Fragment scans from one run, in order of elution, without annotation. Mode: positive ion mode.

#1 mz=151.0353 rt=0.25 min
```
68.982 | 238
82.014 | 153
86.993 | 1000
87.994 | 148
88.992 | 114
96.988 | 248
98.986 | 39
100.024 | 223
105.003 | 983
106.004 | 108
107.001 | 157
110.008 | 153
111.011 | 39
118.035 | 125
120.034 | 46
123.013 | 452
124.015 | 92
125.011 | 57
128.019 | 485
129.020 | 62
130.017 | 37
146.030 | 259
```

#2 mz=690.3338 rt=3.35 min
```
86.097 | 24
116.069 | 39
213.122 | 1000
214.125 | 116
248.093 | 34
281.092 | 25
283.107 | 27
301.120 | 41
311.105 | 68
316.183 | 20
319.130 | 25
326.207 | 26
329.114 | 139
330.117 | 25
347.127 | 43
394.176 | 26
424.188 | 80
442.197 | 65
460.207 | 29
478.218 | 33
636.297 | 21
688.343 | 21
```

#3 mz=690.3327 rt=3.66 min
```
70.065 | 25
86.097 | 56
116.070 | 37
120.079 | 37
136.074 | 39
211.140 | 28
213.121 | 1000
214.124 | 122
215.133 | 39
248.093 | 26
293.095 | 24
301.119 | 39
311.102 | 50
326.206 | 33
329.115 | 135
330.120 | 27
347.123 | 66
394.181 | 31
424.187 | 53
442.199 | 70
460.210 | 43
478.217 | 28
```

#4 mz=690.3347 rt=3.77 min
```
70.064 | 34
86.096 | 37
116.069 | 43
120.080 | 32
136.074 | 34
213.122 | 1000
214.125 | 122
301.121 | 63
311.106 | 51
319.129 | 34
326.171 | 36
326.205 | 34
329.114 | 124
330.121 | 32
347.127 | 87
394.178 | 45
424.189 | 48
442.198 | 57
460.205 | 56
478.221 | 36
506.133 | 53
647.214 | 74
```

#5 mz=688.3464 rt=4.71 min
```
110.069 | 85
129.104 | 79
147.112 | 105
159.091 | 1000
160.093 | 101
201.123 | 668
229.117 | 150
247.075 | 76
275.171 | 86
285.081 | 76
302.108 | 107
303.115 | 73
346.143 | 90
388.253 | 75
503.282 | 86
530.221 | 71
565.784 | 116
616.367 | 133
641.230 | 68
643.283 | 78
659.240 | 77
661.289 | 100
```

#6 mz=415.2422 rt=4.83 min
```
70.065 | 92
93.067 | 52
97.101 | 55
105.070 | 71
109.097 | 56
119.085 | 73
123.115 | 69
124.038 | 52
132.009 | 50
156.084 | 54
323.093 | 82
334.273 | 76
399.319 | 105
400.313 | 55
413.236 | 54
415.241 | 1000
```

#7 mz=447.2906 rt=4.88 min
```
111.118 | 13
121.098 | 13
215.098 | 10
273.109 | 9
285.186 | 27
445.242 | 13
447.292 | 1000
```

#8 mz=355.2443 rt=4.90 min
```
91.054 | 34
105.069 | 49
110.071 | 39
119.085 | 37
121.101 | 37
159.117 | 47
199.145 | 45
337.221 | 34
339.205 | 42
353.232 | 38
355.243 | 1000
```

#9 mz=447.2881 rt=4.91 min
```
120.080 | 25
161.131 | 33
197.131 | 18
352.186 | 18
371.212 | 25
445.255 | 68
447.289 | 1000
```

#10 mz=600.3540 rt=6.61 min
```
127.038 | 10
338.251 | 17
463.271 | 33
464.260 | 22
547.289 | 11
559.329 | 73
560.334 | 33
565.301 | 22
575.288 | 42
576.284 | 15
577.208 | 13
577.339 | 1000
578.260 | 11
578.343 | 351
579.344 | 76
580.345 | 12
595.349 | 397
596.352 | 144
597.354 | 28
```

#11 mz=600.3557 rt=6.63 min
```
126.021 | 41
338.254 | 62
462.260 | 38
463.271 | 101
464.272 | 106
465.266 | 37
547.284 | 36
549.339 | 28
557.286 | 27
559.326 | 62
560.333 | 36
565.300 | 27
575.287 | 92
577.339 | 1000
578.343 | 269
579.346 | 48
595.349 | 305
596.355 | 155
597.304 | 27
597.357 | 35
598.360 | 27
```

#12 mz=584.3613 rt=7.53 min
```
357.250 | 41
507.382 | 45
543.331 | 53
561.346 | 1000
562.347 | 271
563.360 | 65
579.357 | 425
580.362 | 108
581.362 | 37
```

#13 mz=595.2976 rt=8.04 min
```
337.252 | 27
449.238 | 33
461.233 | 40
462.265 | 31
463.254 | 32
468.289 | 23
471.931 | 24
535.271 | 194
536.276 | 95
566.247 | 32
580.268 | 28
595.292 | 1000
```

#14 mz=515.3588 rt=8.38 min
```
212.950 | 48
515.356 | 1000
```

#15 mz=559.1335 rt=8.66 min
```
223.066 | 62
224.065 | 39
225.062 | 53
227.041 | 42
268.997 | 22
285.013 | 23
287.014 | 39
299.066 | 53
301.061 | 56
356.073 | 25
357.070 | 119
358.071 | 28
559.134 | 1000
```

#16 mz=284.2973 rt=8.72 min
```
88.076 | 65
102.092 | 100
115.967 | 48
116.106 | 32
116.974 | 34
158.156 | 27
210.885 | 40
246.910 | 38
284.298 | 1000
```

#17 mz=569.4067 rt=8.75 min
```
90.977 | 47
226.953 | 57
567.381 | 155
567.880 | 41
569.406 | 1000
```

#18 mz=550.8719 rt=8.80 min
```
87.044 | 1000
530.342 | 708
```

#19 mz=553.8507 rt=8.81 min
```
87.046 | 144
223.067 | 109
531.357 | 76
550.635 | 100
551.641 | 161
553.852 | 1000
```

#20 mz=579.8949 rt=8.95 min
```
87.045 | 1000
175.133 | 235
203.129 | 398
341.197 | 150
```

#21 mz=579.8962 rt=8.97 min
```
87.044 | 1000
88.045 | 133
117.089 | 165
261.171 | 124
475.292 | 136
559.375 | 282
559.867 | 157
```

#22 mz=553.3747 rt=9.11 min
```
90.978 | 40
550.634 | 113
551.654 | 39
553.376 | 1000
```

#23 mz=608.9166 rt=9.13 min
```
81.033 | 89
87.045 | 1000
117.092 | 154
184.892 | 103
203.130 | 169
261.175 | 103
284.817 | 81
588.381 | 92
```

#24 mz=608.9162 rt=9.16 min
```
87.045 | 1000
88.049 | 148
117.095 | 117
145.087 | 107
175.130 | 113
203.128 | 264
261.173 | 131
309.286 | 86
311.292 | 111
533.341 | 118
588.392 | 141
588.900 | 168
589.398 | 95
607.299 | 268
```

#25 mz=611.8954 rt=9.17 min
```
87.044 | 273
184.895 | 32
203.131 | 33
311.299 | 28
399.243 | 29
457.286 | 35
588.397 | 101
588.892 | 81
589.405 | 27
611.894 | 1000
```

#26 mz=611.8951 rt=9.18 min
```
87.045 | 314
203.131 | 59
311.296 | 84
417.250 | 35
475.302 | 52
534.348 | 36
588.393 | 124
588.889 | 34
611.898 | 1000
```

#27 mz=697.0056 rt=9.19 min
```
117.093 | 1000
175.134 | 406
233.178 | 445
447.303 | 332
621.420 | 371
694.471 | 438
```

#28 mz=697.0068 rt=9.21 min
```
117.091 | 483
175.137 | 1000
184.892 | 388
233.179 | 652
```

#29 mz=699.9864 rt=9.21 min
```
117.093 | 86
175.133 | 68
184.076 | 1000
331.211 | 47
699.991 | 842
```

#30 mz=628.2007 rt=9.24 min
```
73.048 | 80
91.058 | 72
167.057 | 99
223.066 | 675
224.068 | 130
225.046 | 284
281.055 | 140
285.012 | 496
286.015 | 118
287.010 | 76
297.085 | 88
299.065 | 614
300.065 | 147
301.061 | 90
355.073 | 1000
356.074 | 361
357.073 | 207
359.033 | 261
360.030 | 76
371.105 | 292
372.106 | 101
429.094 | 98
```

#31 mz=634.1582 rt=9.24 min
```
223.066 | 161
224.065 | 132
225.069 | 144
226.068 | 70
268.998 | 59
282.055 | 63
286.017 | 86
287.012 | 148
299.064 | 137
300.066 | 85
301.063 | 139
302.067 | 110
355.068 | 77
356.074 | 126
357.075 | 376
358.071 | 237
359.067 | 81
361.036 | 64
374.100 | 56
631.399 | 61
632.422 | 63
634.157 | 1000
```

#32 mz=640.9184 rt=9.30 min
```
81.033 | 24
87.045 | 245
145.087 | 22
203.134 | 40
261.171 | 34
341.192 | 33
417.247 | 27
617.416 | 111
617.915 | 59
618.419 | 21
618.909 | 22
639.415 | 19
640.919 | 1000
```

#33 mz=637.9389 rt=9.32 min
```
87.045 | 1000
88.049 | 61
115.087 | 44
117.092 | 54
145.087 | 95
157.126 | 70
158.966 | 59
175.138 | 92
200.123 | 54
203.129 | 181
261.171 | 47
309.281 | 54
341.200 | 68
359.209 | 41
417.244 | 70
475.295 | 93
533.335 | 62
617.415 | 137
617.919 | 160
618.409 | 64
635.157 | 88
```

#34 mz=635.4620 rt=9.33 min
```
87.045 | 1000
115.077 | 53
117.091 | 99
175.133 | 55
184.078 | 74
203.130 | 148
226.953 | 83
233.179 | 78
261.171 | 71
309.282 | 49
341.201 | 46
417.250 | 95
475.296 | 68
617.415 | 75
632.415 | 54
633.167 | 173
```

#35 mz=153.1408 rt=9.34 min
```
96.081 | 53
125.107 | 132
153.141 | 1000
```

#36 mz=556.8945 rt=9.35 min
```
99.082 | 758
117.093 | 689
157.126 | 1000
184.889 | 788
240.922 | 811
308.910 | 621
322.869 | 674
536.362 | 833
536.873 | 644
553.867 | 773
554.373 | 803
554.862 | 758
```

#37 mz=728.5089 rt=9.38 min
```
87.046 | 33
115.076 | 33
117.094 | 107
233.178 | 49
447.296 | 38
666.491 | 67
725.489 | 35
725.568 | 37
726.570 | 37
728.510 | 1000
```

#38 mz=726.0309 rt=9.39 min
```
117.094 | 1000
175.133 | 742
186.128 | 385
215.145 | 336
309.283 | 316
542.499 | 475
667.497 | 438
```

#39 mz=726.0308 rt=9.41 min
```
87.044 | 433
117.092 | 1000
175.135 | 846
233.182 | 625
447.305 | 250
542.502 | 471
666.495 | 577
```

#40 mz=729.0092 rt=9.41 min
```
117.092 | 64
186.126 | 35
389.258 | 47
543.497 | 30
725.453 | 37
725.493 | 43
725.568 | 32
727.486 | 121
729.011 | 1000
```

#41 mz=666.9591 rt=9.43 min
```
81.033 | 109
87.046 | 1000
117.092 | 143
145.088 | 115
203.129 | 176
226.954 | 115
646.435 | 144
664.427 | 143
```

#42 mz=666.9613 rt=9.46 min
```
81.031 | 43
87.045 | 1000
117.093 | 164
145.088 | 108
175.134 | 53
200.124 | 39
203.131 | 240
233.177 | 49
261.175 | 78
319.223 | 37
371.243 | 35
399.240 | 34
417.250 | 65
475.301 | 35
533.336 | 44
646.441 | 144
646.935 | 52
649.419 | 55
650.427 | 38
```

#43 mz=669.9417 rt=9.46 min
```
87.045 | 268
99.083 | 11
117.092 | 11
145.090 | 25
203.131 | 41
255.161 | 10
261.172 | 16
319.217 | 19
341.198 | 25
359.204 | 18
417.251 | 28
457.284 | 20
475.313 | 17
533.332 | 11
646.439 | 40
646.935 | 50
649.421 | 15
668.396 | 10
669.942 | 1000
```

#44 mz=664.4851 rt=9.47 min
```
81.031 | 41
87.045 | 1000
117.091 | 80
145.087 | 103
175.139 | 62
184.890 | 41
200.124 | 53
203.129 | 182
233.179 | 57
261.172 | 121
341.195 | 60
359.207 | 76
417.246 | 85
475.293 | 62
533.329 | 41
591.385 | 39
646.444 | 89
649.424 | 52
662.439 | 38
```

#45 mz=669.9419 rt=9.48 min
```
80.949 | 11
87.046 | 338
88.050 | 17
99.083 | 12
145.089 | 15
157.125 | 11
200.120 | 10
203.130 | 34
255.161 | 11
261.171 | 16
341.201 | 15
399.246 | 27
417.249 | 18
475.293 | 38
533.339 | 13
617.411 | 12
646.442 | 69
646.942 | 41
647.433 | 43
647.939 | 12
649.411 | 10
669.941 | 1000
```

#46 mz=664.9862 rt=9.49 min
```
87.045 | 1000
117.093 | 91
145.086 | 53
175.138 | 54
200.124 | 94
203.130 | 237
233.177 | 101
261.174 | 173
291.218 | 59
341.193 | 50
417.253 | 71
475.291 | 107
484.736 | 41
573.366 | 45
591.373 | 50
617.444 | 53
622.051 | 53
646.437 | 133
646.945 | 91
```

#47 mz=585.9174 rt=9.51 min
```
87.045 | 493
115.076 | 280
117.092 | 305
157.125 | 1000
158.128 | 219
215.167 | 402
242.849 | 222
371.245 | 263
565.386 | 532
565.898 | 471
582.881 | 465
583.392 | 540
```

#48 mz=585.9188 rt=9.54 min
```
99.081 | 412
157.123 | 1000
158.965 | 404
565.390 | 698
582.375 | 808
582.883 | 947
583.378 | 318
```

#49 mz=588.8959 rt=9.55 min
```
157.125 | 100
184.892 | 113
252.877 | 138
565.374 | 164
588.897 | 1000
```

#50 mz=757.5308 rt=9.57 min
```
117.092 | 104
175.136 | 35
186.129 | 43
216.923 | 41
226.954 | 31
233.181 | 40
447.303 | 31
757.533 | 1000
```

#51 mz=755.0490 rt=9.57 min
```
117.093 | 1000
157.105 | 344
175.134 | 610
233.179 | 625
447.298 | 337
```

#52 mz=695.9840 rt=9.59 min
```
87.046 | 1000
117.091 | 94
145.088 | 81
175.135 | 50
203.132 | 217
216.926 | 80
226.953 | 63
261.170 | 48
262.179 | 49
359.208 | 64
417.253 | 57
438.295 | 60
675.456 | 90
675.958 | 89
676.470 | 51
693.467 | 76
```

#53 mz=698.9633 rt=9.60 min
```
81.033 | 34
87.046 | 259
117.094 | 28
145.091 | 29
184.077 | 59
200.125 | 25
203.131 | 57
226.955 | 39
229.149 | 27
261.175 | 34
417.248 | 37
621.428 | 19
675.456 | 49
675.968 | 52
676.457 | 27
698.963 | 1000
```

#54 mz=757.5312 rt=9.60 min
```
117.094 | 86
175.134 | 109
186.128 | 50
233.178 | 51
313.206 | 31
389.265 | 28
448.302 | 34
621.433 | 29
757.530 | 1000
```

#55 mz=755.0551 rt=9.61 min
```
117.094 | 1000
175.134 | 621
186.127 | 441
233.179 | 840
313.204 | 352
389.257 | 352
447.304 | 391
505.333 | 371
679.469 | 309
737.512 | 402
```

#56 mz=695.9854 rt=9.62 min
```
81.031 | 84
87.046 | 1000
88.049 | 51
99.082 | 49
115.075 | 39
117.093 | 73
145.089 | 50
175.137 | 43
200.126 | 115
203.131 | 237
226.953 | 44
229.145 | 42
233.176 | 46
261.174 | 75
341.200 | 30
359.205 | 34
417.254 | 43
533.332 | 38
591.377 | 40
675.458 | 150
675.966 | 85
676.468 | 46
```

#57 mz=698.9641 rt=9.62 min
```
81.034 | 20
87.045 | 237
88.048 | 12
145.090 | 30
175.135 | 10
184.077 | 18
200.125 | 21
203.130 | 64
226.956 | 19
261.172 | 22
319.217 | 23
341.198 | 20
399.242 | 15
417.246 | 27
533.339 | 16
617.413 | 13
646.449 | 11
649.415 | 14
675.463 | 48
675.960 | 30
676.465 | 12
698.965 | 1000
```

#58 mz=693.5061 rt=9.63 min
```
81.032 | 70
87.045 | 1000
108.088 | 44
117.092 | 146
145.088 | 71
157.125 | 54
175.135 | 141
203.132 | 224
216.926 | 51
226.954 | 46
233.179 | 89
261.175 | 67
359.213 | 62
399.244 | 44
417.253 | 63
444.785 | 44
475.296 | 53
533.344 | 78
675.464 | 57
675.963 | 94
690.467 | 48
691.475 | 189
```

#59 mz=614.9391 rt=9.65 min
```
87.044 | 310
90.977 | 274
157.123 | 698
594.418 | 447
594.930 | 269
611.397 | 710
611.899 | 1000
612.408 | 518
613.419 | 223
```

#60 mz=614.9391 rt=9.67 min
```
87.045 | 164
99.083 | 373
115.078 | 139
157.125 | 1000
158.128 | 141
175.137 | 148
184.891 | 232
215.172 | 275
216.925 | 164
344.818 | 159
362.829 | 150
402.826 | 141
411.276 | 182
588.890 | 250
594.420 | 489
594.925 | 396
596.388 | 136
611.399 | 355
611.899 | 704
612.403 | 586
612.890 | 162
```

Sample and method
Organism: Mus musculus
MS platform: maXis
Preparation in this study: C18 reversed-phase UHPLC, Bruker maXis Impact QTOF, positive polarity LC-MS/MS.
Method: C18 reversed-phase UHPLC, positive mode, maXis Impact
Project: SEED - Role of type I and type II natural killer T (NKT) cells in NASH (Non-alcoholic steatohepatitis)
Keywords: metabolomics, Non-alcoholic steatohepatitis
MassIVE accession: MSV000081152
